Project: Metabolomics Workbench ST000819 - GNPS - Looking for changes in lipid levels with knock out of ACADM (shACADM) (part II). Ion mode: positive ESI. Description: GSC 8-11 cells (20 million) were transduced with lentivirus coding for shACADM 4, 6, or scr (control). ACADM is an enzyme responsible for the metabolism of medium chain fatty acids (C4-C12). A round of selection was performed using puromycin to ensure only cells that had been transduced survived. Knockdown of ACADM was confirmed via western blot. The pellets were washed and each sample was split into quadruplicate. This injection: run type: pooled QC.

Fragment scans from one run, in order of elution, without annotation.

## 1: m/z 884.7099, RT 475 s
184.0721 (3) 765.5875 (7) 823.6636 (6) 824.6653 (100) 826.6631 (25) 867.6689 (2)

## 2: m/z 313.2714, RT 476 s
57.0740 (2) 71.0866 (1) 81.0695 (1) 83.0851 (1) 85.1018 (1) 91.0560 (15) 95.0858 (1) 149.0228 (23) 205.0875 (7) 239.0698 (1) 239.2353 (1) 257.2452 (2) 296.2281 (6) 313.2726 (100)

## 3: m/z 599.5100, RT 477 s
59.0644 (14) 231.0976 (3) 313.2704 (3) 369.3488 (1) 413.2648 (2) 532.4929 (1) 550.5266 (3) 550.5647 (1) 564.5046 (24) 579.5784 (1) 581.5627 (1) 582.5228 (1) 582.5487 (3) 599.5120 (100)

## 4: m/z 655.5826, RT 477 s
59.0640 (17) 60.0670 (2) 60.0827 (1) 339.2844 (1) 357.2980 (1) 577.5336 (1) 578.5156 (2) 617.5045 (1) 620.5104 (1) 620.5797 (2) 637.5981 (1) 638.5687 (1) 653.4863 (1) 655.5858 (100)

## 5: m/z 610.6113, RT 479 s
59.0655 (14) 224.1304 (13) 313.2703 (14) 355.0603 (18) 369.3484 (31) 370.3569 (28) 371.3749 (13) 575.5035 (100) 575.5626 (21) 575.5872 (12) 592.5964 (11) 593.4385 (11) 593.5640 (42) 593.6035 (21)

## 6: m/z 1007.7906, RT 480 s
413.2656 (42) 617.5104 (61) 617.5741 (1) 837.6793 (1) 876.6766 (6) 947.6617 (2) 954.7587 (6) 1007.7794 (100)

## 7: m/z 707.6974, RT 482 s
59.0651 (1) 88.1136 (20) 135.1215 (1) 262.2498 (5) 369.3497 (3) 370.3627 (1) 392.1979 (1) 584.5969 (2) 590.5909 (1) 602.5871 (17) 620.5917 (8) 690.5443 (1) 690.5806 (4) 707.6943 (100)

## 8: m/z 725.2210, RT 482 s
327.2204 (4) 335.1323 (7) 357.1892 (2) 452.3406 (2) 643.5302 (100) 665.5036 (13) 666.4742 (3) 725.2102 (7) 725.2256 (4)

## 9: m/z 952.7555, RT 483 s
307.2086 (11) 573.4778 (9) 575.5031 (100) 599.4989 (8) 601.5126 (34) 615.4892 (9) 619.4686 (7) 637.4839 (13) 643.4821 (11) 793.5922 (7) 894.6834 (15) 899.7073 (89) 917.6654 (9) 917.7170 (82)

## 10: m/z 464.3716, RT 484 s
74.0984 (88) 88.1097 (9) 147.0644 (5) 326.9869 (7) 341.0175 (7) 405.3680 (5) 429.0775 (5) 429.3724 (38) 431.0831 (16) 434.3119 (13) 447.0921 (8) 447.1118 (31) 447.3861 (11) 464.3733 (100)

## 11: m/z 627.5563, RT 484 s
59.0653 (2) 265.2531 (1) 287.2672 (1) 314.2810 (1) 327.2884 (8) 328.2888 (10) 339.2891 (7) 340.2904 (14) 592.5320 (35) 592.5752 (1) 609.5800 (1) 610.5414 (5) 627.5526 (100)

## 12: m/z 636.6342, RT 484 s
59.0648 (10) 252.2652 (4) 264.2673 (41) 282.2770 (9) 337.2659 (2) 339.2909 (6) 588.6017 (3) 600.6129 (12) 601.5157 (19) 618.6144 (95) 619.5123 (3) 619.5588 (2) 619.6000 (4) 636.6349 (100)
